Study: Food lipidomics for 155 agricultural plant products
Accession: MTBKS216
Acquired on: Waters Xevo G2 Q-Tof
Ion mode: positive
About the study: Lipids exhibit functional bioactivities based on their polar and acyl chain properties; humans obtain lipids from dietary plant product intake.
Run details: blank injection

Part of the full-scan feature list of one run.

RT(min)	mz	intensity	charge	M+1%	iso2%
1.48	171.153	3.2e2	-	-	-
1.48	207.160	3.1e2	-	-	-
1.48	170.131	5.6e2	-	-	-
1.49	129.099	2.1e2	-	-	-
1.49	172.154	1.2e2	-	-	-
1.49	172.958	1.2e2	-	-	-
1.50	198.161	2.5e2	-	-	-
1.51	199.175	2.6e2	-	-	-
1.51	139.123	1.3e2	-	-	-
1.52	237.110	1.8e2	-	-	-
1.52	194.125	1.3e2	-	-	-
1.53	182.989	5.0e2	-	-	-
1.53	153.126	1.3e2	-	-	-
1.53	171.148	2.9e2	-	-	-
1.53	129.102	1.8e2	-	-	-
1.54	267.156	1.4e2	-	-	-
1.54	258.120	2.9e2	-	-	-
1.54	237.116	1.4e2	-	-	-
1.55	146.982	4.1e2	-	-	-
1.56	251.183	3.5e2	-	-	-
1.56	279.160	2.0e2	-	-	-
1.57	146.985	3.7e2	-	-	-
1.57	301.216	3.4e2	-	-	-
1.58	235.172	1.6e2	-	-	-
1.58	265.149	1.4e2	-	-	-
1.59	300.288	1.6e2	-	-	-
1.59	171.148	3.0e2	-	-	-
1.60	182.985	5.2e2	-	-	-
1.60	279.166	1.7e2	-	-	-
1.61	207.162	1.9e2	-	-	-
1.61	215.017	1.3e2	-	-	-
1.62	301.219	3.1e2	-	-	-
1.62	391.276	1.5e2	-	-	-
1.62	202.009	1.3e2	-	-	-
1.62	111.117	1.3e2	-	-	-
1.63	403.232	2.0e2	-	-	-
1.63	403.218	2.0e2	-	-	-
1.64	258.118	2.8e2	-	-	-
1.64	199.168	2.7e2	-	-	-
1.64	215.022	2.2e2	-	-	-
1.65	329.166	1.8e2	-	-	-
1.65	129.105	1.8e2	-	-	-
1.65	172.960	1.5e2	-	-	-
1.65	118.085	5.2e2	-	-	-
1.66	171.152	3.2e2	-	-	-
1.67	207.162	1.3e2	-	-	-
1.67	237.110	2.8e2	-	-	-
1.68	391.292	2.3e2	-	-	-
1.68	149.025	3.7e2	-	-	-
1.68	216.032	1.7e2	-	-	-
1.69	207.135	2.3e2	-	-	-
1.69	283.263	2.1e2	-	-	-
1.69	198.162	1.4e2	-	-	-
1.70	182.978	4.2e2	-	-	-
1.71	197.041	1.5e2	-	-	-
1.71	195.128	1.2e2	-	-	-
1.71	171.149	3.4e2	-	-	-
1.71	391.280	2.6e2	-	-	-
1.71	139.046	2.2e2	-	-	-
1.71	155.974	5.5e2	-	-	-
1.71	258.118	3.6e2	-	-	-
1.72	129.102	2.3e2	-	-	-
1.72	113.072	2.0e2	-	-	-
1.72	207.167	1.8e2	-	-	-
1.72	251.184	1.7e2	-	-	-
1.73	340.390	3.7e2	-	-	-
1.73	300.285	2.0e2	-	-	-
1.74	146.981	5.1e2	-	-	-
1.74	241.207	3.3e2	-	-	-
1.74	149.023	5.3e2	-	-	-
1.74	556.449	2.4e2	-	-	-
1.74	139.051	2.3e2	-	-	-
1.74	139.125	1.4e2	-	-	-
1.75	300.295	1.5e2	-	-	-
1.75	303.233	1.4e2	-	-	-
1.75	199.169	5.3e2	-	-	-
1.75	215.028	1.8e2	-	-	-
1.76	538.345	3.4e2	-	-	-
1.76	167.034	2.4e2	-	-	-
1.77	305.249	2.5e2	-	-	-
1.77	258.115	2.2e2	-	-	-
1.77	634.423	1.8e2	-	-	-
1.78	519.337	5.1e2	-	-	-
1.78	574.348	2.1e2	-	-	-
1.78	199.164	2.0e2	-	-	-
1.78	620.419	1.7e2	-	-	-
1.78	431.239	1.5e2	-	-	-
1.78	505.272	1.3e2	-	-	-
1.79	532.347	4.2e2	-	-	-
1.79	603.404	3.7e2	-	-	-
1.80	574.374	4.5e2	-	-	-
1.81	147.929	2.2e2	-	-	-
1.83	279.148	1.3e2	-	-	-
1.83	141.957	1.2e2	-	-	-
1.84	468.386	4.7e2	-	-	-
1.84	182.982	4.0e2	-	-	-
1.84	171.153	3.1e2	-	-	-
1.84	283.260	1.2e2	-	-	-
1.84	190.961	5.0e2	-	-	-
1.84	300.289	3.4e2	-	-	-
1.84	279.091	2.2e2	-	-	-
1.85	318.141	1.2e2	-	-	-
1.85	182.985	3.3e2	-	-	-
1.86	139.050	2.3e2	-	-	-
1.87	171.149	4.6e2	-	-	-
1.87	424.365	4.4e2	-	-	-
1.87	207.159	2.6e2	-	-	-
1.87	281.239	1.6e2	-	-	-
1.87	155.975	5.5e2	-	-	-
1.87	146.985	2.8e2	-	-	-
1.88	217.109	1.2e2	-	-	-
1.88	146.981	2.1e2	-	-	-
1.88	315.253	3.3e2	-	-	-
1.88	228.234	2.2e2	-	-	-
1.89	182.987	4.0e2	-	-	-
1.89	300.293	2.6e2	-	-	-
1.89	167.016	2.0e2	-	-	-
1.89	234.057	1.5e2	-	-	-
1.90	118.087	2.5e2	-	-	-
1.90	391.277	3.5e2	-	-	-
1.90	269.248	2.1e2	-	-	-
1.91	171.104	2.2e2	-	-	-
1.92	289.277	2.6e2	-	-	-
1.93	279.158	1.8e2	-	-	-
1.94	319.281	4.0e2	-	-	-
1.94	391.284	1.8e2	-	-	-
1.95	146.980	4.2e2	-	-	-
1.95	172.959	2.8e2	-	-	-
1.95	300.291	3.8e2	-	-	-
1.95	207.160	2.4e2	-	-	-
1.95	199.174	2.1e2	-	-	-
1.95	283.261	1.8e2	-	-	-
1.95	141.958	1.4e2	-	-	-
1.96	199.170	2.0e2	-	-	-
1.96	144.987	3.7e2	-	-	-
1.96	149.027	2.3e2	-	-	-
1.98	275.259	3.4e2	-	-	-
1.98	153.131	1.7e2	-	-	-
1.98	172.954	1.5e2	-	-	-
1.98	169.082	1.4e2	-	-	-
1.99	279.157	2.1e2	-	-	-
1.99	139.044	2.2e2	-	-	-
1.99	219.175	1.9e2	-	-	-
1.99	713.489	1.4e2	-	-	-
2.00	391.293	2.4e2	-	-	-
2.00	198.099	1.6e2	-	-	-
2.00	103.954	2.2e2	-	-	-
2.00	305.251	1.3e2	-	-	-
2.00	216.033	2.4e2	-	-	-
2.00	690.501	1.3e2	-	-	-
2.01	146.978	2.7e2	-	-	-
2.01	146.984	1.8e2	-	-	-
2.02	171.150	3.7e2	-	-	-
2.02	504.333	1.6e2	-	-	-
2.02	198.158	1.2e2	-	-	-
2.03	714.503	1.2e2	-	-	-
2.04	241.207	3.9e2	-	-	-
2.04	199.165	3.8e2	-	-	-
2.05	149.024	4.6e2	-	-	-
2.05	155.969	2.8e2	-	-	-
2.05	146.982	2.8e2	-	-	-
2.05	195.121	1.4e2	-	-	-
2.05	279.092	1.9e2	-	-	-
2.06	182.989	3.3e2	-	-	-
2.06	167.039	1.8e2	-	-	-
2.07	216.028	3.2e2	-	-	-
2.07	337.330	1.8e2	-	-	-
2.07	169.087	1.4e2	-	-	-
2.08	129.103	1.4e2	-	-	-
2.09	336.326	4.2e2	-	-	-
2.09	258.115	2.0e2	-	-	-
2.10	167.035	1.5e2	-	-	-
2.10	179.067	2.8e2	-	-	-
2.11	358.361	3.4e2	-	-	-
2.11	129.104	1.6e2	-	-	-
2.11	313.272	1.4e2	-	-	-
2.11	371.098	1.2e2	-	-	-
2.12	690.510	1.3e2	-	-	-
2.13	275.254	1.7e2	-	-	-
2.13	155.973	2.6e2	-	-	-
2.13	567.195	2.1e2	-	-	-
2.13	567.513	1.9e2	-	-	-
2.14	666.306	2.4e2	-	-	-
2.14	567.457	1.5e2	-	-	-
2.14	566.633	1.4e2	-	-	-
2.14	568.317	1.2e2	-	-	-
2.16	170.127	4.0e2	-	-	-
2.16	353.331	2.1e2	-	-	-
2.16	680.327	1.7e2	-	-	-
2.17	207.159	2.1e2	-	-	-
2.17	656.271	2.1e2	-	-	-
2.18	383.312	2.7e2	-	-	-
2.18	171.144	1.8e2	-	-	-
2.18	715.304	1.7e2	-	-	-
2.19	566.224	3.4e2	-	-	-
2.21	199.170	3.4e2	-	-	-
2.22	389.273	1.3e2	-	-	-
2.24	289.271	1.6e2	-	-	-
2.24	172.963	1.2e2	-	-	-
2.25	171.140	1.5e2	-	-	-
